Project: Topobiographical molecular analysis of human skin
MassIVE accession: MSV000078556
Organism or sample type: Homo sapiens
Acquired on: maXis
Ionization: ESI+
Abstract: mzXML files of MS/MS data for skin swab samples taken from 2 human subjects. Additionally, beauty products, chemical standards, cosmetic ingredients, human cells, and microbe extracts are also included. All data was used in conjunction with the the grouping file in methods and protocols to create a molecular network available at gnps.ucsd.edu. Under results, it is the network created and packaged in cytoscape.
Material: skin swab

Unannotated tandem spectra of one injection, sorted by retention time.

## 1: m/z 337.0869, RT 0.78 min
105.027,100.0 116.056,46.7 128.142,44.5 144.082,44.5 218.865,51.1 221.222,57.8 246.081,57.8 257.244,86.7 281.050,44.5 314.149,57.8

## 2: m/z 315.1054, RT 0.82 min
105.031,28.9 105.070,6.5 127.006,6.5 135.115,7.1 149.058,100.0 150.063,12.6 165.053,6.8 168.994,6.5 235.970,6.8 275.258,7.1

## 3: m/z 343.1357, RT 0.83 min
105.033,66.1 122.921,8.1 163.073,100.0 164.077,33.2 198.074,7.4 209.037,7.0 229.154,7.4 268.137,7.4 307.193,7.4 328.039,7.0

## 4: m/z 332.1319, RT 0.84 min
105.032,40.0 106.033,3.7 130.085,2.6 149.058,100.0 150.062,17.4 151.101,2.8 185.052,2.6 245.053,2.6 267.050,2.8 286.173,2.5

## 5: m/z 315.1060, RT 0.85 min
105.032,39.3 106.037,5.4 145.101,5.2 149.058,100.0 149.089,5.8 150.061,21.9 177.091,8.3 179.179,4.6 196.959,4.6 217.076,4.4

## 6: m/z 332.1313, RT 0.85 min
97.063,2.3 105.033,20.3 149.058,100.0 150.061,15.3 219.127,2.0 295.230,2.0

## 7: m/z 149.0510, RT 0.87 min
105.033,100.0 105.068,13.3 106.035,30.6 111.009,13.9 121.024,11.6 121.100,12.1 132.001,14.5 146.991,11.0

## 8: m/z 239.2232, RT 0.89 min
105.033,32.5 106.035,10.7 109.101,10.2 123.042,10.0 130.083,6.4 163.074,100.0 164.075,21.0 186.106,8.2 203.089,8.4 237.219,10.5

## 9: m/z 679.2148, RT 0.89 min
105.031,5.3 226.843,5.1 243.096,5.1 331.201,5.6 337.101,69.9 338.108,18.7 365.132,100.0 366.137,38.6 404.282,5.3 607.926,6.3

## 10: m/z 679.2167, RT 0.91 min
110.072,6.7 130.978,7.0 264.209,7.7 337.102,60.1 338.107,18.5 365.133,100.0 366.137,28.4 367.141,7.3 516.916,7.0 571.931,7.3

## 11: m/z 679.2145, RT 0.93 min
227.031,5.1 267.879,6.0 289.022,4.9 337.104,47.7 338.105,8.1 365.133,100.0 366.134,38.9 367.138,8.9 453.967,5.1 616.174,6.0

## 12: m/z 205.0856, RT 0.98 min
115.051,18.3 117.058,10.9 142.066,10.1 143.072,19.1 144.078,12.8 146.060,59.7 159.090,9.8 170.061,11.4 188.068,100.0 189.071,15.8

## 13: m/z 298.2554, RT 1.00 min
95.085,13.2 109.100,18.2 117.091,8.2 123.115,11.2 201.180,12.6 239.234,23.8 257.245,100.0 258.247,36.5 275.256,61.8 276.259,19.7

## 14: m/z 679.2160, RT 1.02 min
163.077,3.8 261.103,3.5 285.014,3.8 337.103,52.4 338.107,5.5 345.166,3.6 365.132,100.0 366.134,13.9 367.141,9.7 585.095,3.6

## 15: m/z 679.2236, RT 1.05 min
337.103,57.8 338.105,12.2 344.159,6.1 361.153,6.1 365.134,100.0 366.137,28.2 405.021,5.6 489.156,5.6 579.468,5.6 644.409,6.3

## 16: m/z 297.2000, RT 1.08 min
95.085,9.4 123.113,10.4 201.179,12.2 220.208,14.9 239.233,16.7 241.160,9.7 257.246,100.0 258.249,35.4 275.256,50.0 276.256,15.6

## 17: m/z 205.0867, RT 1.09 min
91.053,6.3 115.053,10.4 117.055,5.7 143.071,6.6 144.079,6.3 146.058,25.4 159.089,6.1 188.069,100.0 189.071,18.8 190.070,6.3

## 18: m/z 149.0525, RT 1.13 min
105.033,100.0 111.032,8.2 115.979,9.5 116.054,9.5 117.037,10.8 120.856,10.8 125.015,10.3 127.987,12.1 131.975,8.6 134.019,9.9

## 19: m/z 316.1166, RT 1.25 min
105.031,27.7 106.040,6.9 109.106,6.6 126.136,6.4 149.058,100.0 150.060,14.1 153.091,7.7 215.064,6.1 239.243,7.2 256.194,6.4

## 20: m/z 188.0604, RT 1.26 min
115.051,9.9 117.054,12.7 118.063,16.9 122.012,7.3 143.071,16.9 144.079,31.1 146.059,100.0 147.062,10.4 170.059,15.0 174.109,7.6

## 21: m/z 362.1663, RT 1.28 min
105.032,25.1 106.036,7.9 106.052,2.8 116.052,3.7 163.074,100.0 164.077,12.4 165.081,2.6 178.074,2.5 209.059,2.5 243.093,5.7

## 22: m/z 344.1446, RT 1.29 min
105.032,85.2 106.037,7.4 107.085,9.9 121.060,9.9 155.009,7.4 163.073,100.0 164.079,15.4 165.086,7.7 213.121,7.4 239.145,7.4

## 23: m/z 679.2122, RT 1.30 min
106.036,6.0 337.104,76.1 338.106,12.5 365.132,100.0 366.140,22.4 388.810,6.0 394.993,6.0 415.062,5.7 503.592,6.2 660.569,6.0

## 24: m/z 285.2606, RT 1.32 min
103.074,64.9 174.161,52.6 243.158,49.1 243.228,93.0 261.243,84.2 265.249,100.0 267.258,49.1 283.106,57.9 283.147,68.4 283.262,73.7

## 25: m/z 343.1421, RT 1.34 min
104.082,4.8 105.033,42.5 106.035,14.7 107.087,6.2 163.073,100.0 163.112,4.8 164.077,8.3 232.813,4.8 259.133,6.0 341.253,4.8

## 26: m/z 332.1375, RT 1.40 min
79.051,2.5 105.032,18.5 106.037,2.3 123.064,2.3 139.037,2.3 149.058,100.0 150.063,13.9 151.066,2.8 179.006,2.8 313.208,3.0

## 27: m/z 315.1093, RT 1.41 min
105.032,16.2 106.035,4.3 148.974,2.9 149.058,100.0 150.062,15.2 151.063,4.9 177.092,4.8 178.092,3.4 233.211,3.0 313.303,3.1

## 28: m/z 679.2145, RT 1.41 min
140.817,5.4 337.102,56.4 338.103,8.7 340.113,8.9 344.287,7.1 365.132,100.0 366.135,40.8 392.992,5.4 398.990,6.1 651.540,6.4

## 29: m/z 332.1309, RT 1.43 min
105.032,26.2 106.035,6.2 135.080,2.5 149.059,100.0 150.062,17.3 153.119,2.5 237.233,2.9 285.279,2.6 295.107,2.7 313.309,2.6

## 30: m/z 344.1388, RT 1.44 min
105.033,55.3 132.056,8.4 163.074,100.0 164.080,24.4 165.084,8.0 171.042,8.0 183.101,8.7 195.050,9.0 215.093,8.7 305.158,8.0
